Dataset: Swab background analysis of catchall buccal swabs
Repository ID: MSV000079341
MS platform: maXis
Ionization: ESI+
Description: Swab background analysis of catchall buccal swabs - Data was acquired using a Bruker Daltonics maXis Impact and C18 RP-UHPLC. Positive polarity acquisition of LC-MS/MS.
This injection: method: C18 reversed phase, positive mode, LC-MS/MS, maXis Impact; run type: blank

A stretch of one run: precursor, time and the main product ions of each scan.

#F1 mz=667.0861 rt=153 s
186.116 4
254.098 3
415.960 4
450.850 3
455.982 6
471.867 3
475.987 4
477.029 4
477.989 3
498.469 3
530.684 3
539.736 3
540.002 12
541.000 5
558.027 3
622.027 100
622.383 3
623.026 17
624.031 3

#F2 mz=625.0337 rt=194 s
393.971 4
455.985 3
475.992 4
477.989 6
540.005 14
541.007 4
558.015 5
622.029 100
623.030 36

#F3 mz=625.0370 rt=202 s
393.969 4
413.977 4
455.986 3
475.992 4
477.989 7
540.005 15
541.008 4
558.018 5
622.028 100
623.031 37

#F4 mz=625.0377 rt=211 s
393.971 4
413.977 3
455.985 4
475.992 3
477.989 6
540.005 17
541.005 4
558.018 5
622.028 100
623.031 37

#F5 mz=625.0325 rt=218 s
393.970 4
455.987 3
475.993 4
477.990 6
540.006 13
541.008 4
558.018 5
622.029 100
623.032 32

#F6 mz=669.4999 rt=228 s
172.105 7
186.116 6
187.121 6
328.856 7
331.222 6
351.974 6
352.937 6
369.008 6
391.960 6
404.877 6
405.173 7
412.809 8
415.972 8
465.922 6
475.992 10
477.984 7
503.078 6
522.313 6
540.009 14
566.910 6
573.690 8
602.018 7
606.759 7
622.027 100
622.115 7
623.027 28
623.097 6
624.026 10

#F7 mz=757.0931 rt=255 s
136.074 32
184.077 13
226.954 12
245.838 13
274.170 13
331.961 13
402.868 15
420.964 13
434.860 13
449.117 13
480.908 13
490.798 12
518.753 14
570.737 13
607.235 13
624.826 13
634.289 12
644.008 100
645.010 15
645.883 13
672.987 13
697.478 13
729.960 15
730.931 14
737.900 14
740.116 13
754.955 14
755.223 13

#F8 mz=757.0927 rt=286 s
87.041 11
104.053 9
113.062 9
136.072 23
137.079 10
184.072 9
186.122 8
201.037 9
212.083 8
254.107 8
288.951 8
292.953 7
335.127 9
343.027 7
382.061 10
437.077 8
438.079 9
518.028 10
522.854 8
524.160 8
581.920 11
594.932 8
600.945 8
612.911 9
644.011 100
645.014 17
679.459 9
680.714 8

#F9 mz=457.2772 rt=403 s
107.967 9
130.082 9
131.948 7
142.948 7
158.967 7
160.971 6
171.011 8
172.098 11
174.101 7
188.012 9
195.119 7
215.117 7
236.961 7
254.109 8
255.134 8
257.080 8
257.913 8
284.028 7
287.891 7
313.161 8
316.921 8
336.183 8
374.958 7
408.116 6
409.793 7
455.188 14
455.253 7
457.278 100

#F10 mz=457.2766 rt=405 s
135.001 9
142.941 9
164.922 13
172.097 15
184.920 9
186.119 8
198.833 8
242.888 8
244.873 8
254.102 19
277.118 7
279.832 8
287.945 10
293.927 7
313.392 10
314.050 7
322.827 8
326.884 8
349.000 8
380.272 7
391.760 11
399.900 11
413.184 10
419.676 7
451.176 9
455.191 30
455.353 11
457.278 100

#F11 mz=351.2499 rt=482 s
86.098 10
87.097 9
109.104 10
113.058 13
114.087 10
125.000 34
126.088 10
128.072 8
148.089 18
180.002 7
184.073 100
184.979 7
185.073 17
214.257 9
215.149 7
229.145 8
230.141 18
230.891 8
254.130 9
254.152 10
263.143 8
264.264 22
265.268 12
267.142 10
285.128 9
294.299 8
303.192 9
321.204 8

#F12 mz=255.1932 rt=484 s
77.040 4
87.044 16
88.049 5
92.049 4
95.090 4
107.085 7
111.083 4
112.074 8
117.070 6
119.087 4
120.081 100
121.087 6
130.998 5
134.097 8
135.105 9
147.064 4
153.070 8
168.079 4
170.096 34
171.099 9
172.095 19
196.112 39
197.116 8
199.150 5
211.135 6
212.146 14
213.149 6
255.192 26

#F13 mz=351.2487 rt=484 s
98.985 10
103.081 8
104.111 9
113.077 7
123.081 9
124.091 10
124.112 9
124.999 17
132.978 8
148.085 8
172.086 8
174.991 9
184.073 100
190.973 8
194.192 7
213.117 15
227.145 9
230.142 17
231.137 9
253.019 9
254.140 14
264.269 15
266.282 8
304.193 10
304.228 8
329.841 9
341.251 8
349.186 26

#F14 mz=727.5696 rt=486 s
120.967 22
121.101 20
135.120 14
146.981 74
151.161 15
184.074 83
267.158 14
279.263 14
307.304 15
337.273 100
338.274 27
339.289 35
361.271 27
362.274 24
392.293 29
393.295 14
542.493 24
544.506 75
545.508 17
587.537 28
588.542 15
666.484 37
667.479 15
668.499 32
669.500 25
670.524 15
725.556 25
727.569 39

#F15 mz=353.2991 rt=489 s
85.103 8
99.044 7
113.083 7
124.087 14
125.003 19
148.090 9
148.940 9
158.086 8
166.071 7
167.065 7
169.111 8
172.099 16
179.110 6
184.074 100
185.078 7
190.106 7
213.106 11
230.136 11
231.115 6
254.099 6
255.142 7
256.150 6
256.269 7
264.268 37
266.281 8
270.055 7
291.200 7
331.215 6

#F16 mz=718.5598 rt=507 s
95.086 6
136.124 3
149.142 4
184.074 100
185.077 14
186.075 5
247.237 4
254.095 3
293.280 3
293.292 3
325.267 6
339.290 13
340.291 4
378.273 4
395.479 4
575.506 6
576.511 3
577.519 24
577.598 3
578.523 11
592.858 3
718.567 5

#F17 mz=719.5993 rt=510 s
86.098 3
165.161 3
184.073 100
185.076 6
203.075 3
237.220 4
247.243 3
265.250 7
280.261 4
325.273 3
326.273 4
339.291 17
525.344 3
577.515 14
578.525 8
579.527 4
719.602 3

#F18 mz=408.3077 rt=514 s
94.028 22
95.031 6
95.091 12
98.959 8
108.039 11
122.061 8
123.062 6
124.092 7
133.100 8
134.078 8
150.089 29
163.026 9
164.104 11
165.109 9
178.121 17
205.961 7
206.114 16
206.152 24
221.176 16
248.163 13
250.177 100
251.182 37
266.174 19
280.134 7
282.136 7
327.078 7
327.227 7
388.104 6

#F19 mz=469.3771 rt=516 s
99.044 9
101.061 9
104.967 10
119.085 10
147.044 7
165.109 7
186.114 9
188.028 7
189.003 11
198.968 7
210.124 9
222.187 8
223.088 7
241.082 8
254.098 7
258.114 8
287.172 41
287.833 8
303.988 9
329.206 9
355.253 8
372.857 8
409.145 10
450.382 9
466.529 7
467.334 7
467.539 9
469.377 100

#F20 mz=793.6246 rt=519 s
81.018 5
94.026 5
122.061 4
136.073 4
137.082 5
146.980 3
150.089 13
164.104 10
165.113 4
178.120 13
184.074 11
192.137 7
206.117 4
206.152 16
220.167 12
221.176 85
222.180 20
223.181 4
248.163 9
250.178 100
251.183 19
266.173 30
267.178 7
294.166 5
362.301 12
363.307 4
408.310 8
605.529 4

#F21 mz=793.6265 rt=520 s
94.028 21
100.947 5
121.102 7
136.075 7
146.980 10
150.089 12
151.095 7
164.107 13
165.109 8
178.119 15
179.130 5
184.073 22
186.082 6
192.135 10
206.153 20
220.170 21
221.176 82
222.181 12
250.179 100
251.180 28
252.180 11
266.174 44
267.175 7
294.170 12
362.303 5
408.307 8
604.565 7
735.483 8

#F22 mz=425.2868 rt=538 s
86.061 10
99.040 8
126.057 10
148.090 8
153.116 7
166.125 6
186.079 8
190.907 7
201.023 10
203.030 8
224.097 6
228.111 8
233.193 8
237.080 6
247.928 6
254.099 7
258.143 8
270.097 7
285.105 6
285.138 7
317.212 8
339.179 7
365.181 7
378.236 7
423.200 6
423.226 7
423.260 6
425.288 100

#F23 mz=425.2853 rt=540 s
87.045 14
96.079 10
130.998 7
133.104 7
146.062 8
147.039 9
168.129 8
170.074 7
172.096 8
173.099 13
175.918 7
179.006 8
179.038 8
182.075 8
203.943 8
213.042 8
255.101 9
272.146 8
283.161 7
307.134 8
324.322 8
328.179 8
357.208 10
360.156 8
361.202 7
367.193 10
385.204 10
425.285 100

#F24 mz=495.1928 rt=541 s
100.072 9
142.056 10
149.096 13
152.067 14
165.094 8
172.097 22
184.895 9
185.082 11
186.117 19
193.012 12
205.981 11
211.160 11
231.124 11
254.098 9
263.130 9
268.116 17
270.934 9
285.921 8
310.022 10
310.078 10
339.190 11
339.256 9
350.201 13
367.212 11
367.281 10
391.134 11
431.186 10
495.195 100

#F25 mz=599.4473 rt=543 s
52.039 9
89.062 10
107.964 7
113.066 12
150.039 8
151.081 8
172.110 12
177.122 9
185.085 12
186.114 8
222.866 7
225.112 8
226.951 7
239.111 8
241.086 7
268.114 7
273.101 7
310.316 11
343.164 8
347.798 7
353.298 9
357.200 7
397.819 8
557.450 8
557.544 7
569.589 7
597.354 7
599.443 100

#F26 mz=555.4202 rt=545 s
87.045 4
96.050 3
103.907 4
111.121 5
133.086 3
165.111 3
195.025 4
212.042 5
216.893 4
218.204 3
221.136 4
223.071 3
228.093 3
240.093 5
254.087 3
268.113 4
268.286 3
286.809 4
333.281 3
405.289 4
492.204 4
522.904 3
552.200 4
552.476 3
553.284 5
553.486 4
553.579 4
555.422 100

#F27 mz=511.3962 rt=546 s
124.096 4
126.066 3
129.077 4
133.026 4
135.003 4
138.910 3
145.100 3
146.911 4
172.096 5
184.082 3
186.113 13
202.110 3
225.094 4
253.183 3
254.096 5
282.127 5
287.186 4
294.336 4
296.145 4
339.106 3
361.138 3
464.512 3
469.377 10
470.385 4
471.130 3
472.365 4
509.390 3
511.397 100

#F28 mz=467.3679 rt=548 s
142.020 4
151.115 3
163.148 4
172.099 13
205.915 3
214.250 3
225.071 3
234.117 5
246.115 3
249.157 3
254.098 4
268.111 3
284.816 3
287.172 4
288.176 3
297.088 3
297.273 3
302.140 3
316.978 4
354.133 4
359.111 3
361.190 3
379.315 3
389.096 4
407.229 4
451.353 4
452.384 3
467.369 100

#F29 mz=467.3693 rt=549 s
95.086 6
109.106 10
125.084 11
154.057 7
163.149 9
172.100 9
173.152 7
184.072 6
184.884 7
186.113 11
189.057 9
192.085 8
220.023 8
236.132 9
240.091 9
242.214 7
250.184 6
254.102 8
257.003 6
258.146 6
287.173 7
288.178 8
295.866 8
298.766 8
343.230 7
429.100 6
446.307 6
467.368 100

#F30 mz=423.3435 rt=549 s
91.100 6
123.039 7
154.996 8
169.048 6
172.099 15
177.027 6
186.125 7
187.922 8
193.139 7
194.101 7
208.037 6
221.133 6
231.139 6
233.059 6
251.128 9
254.094 14
255.103 7
259.118 7
275.205 6
280.148 6
284.819 6
313.860 6
341.262 7
371.242 6
394.061 8
403.115 8
421.323 6
423.344 100
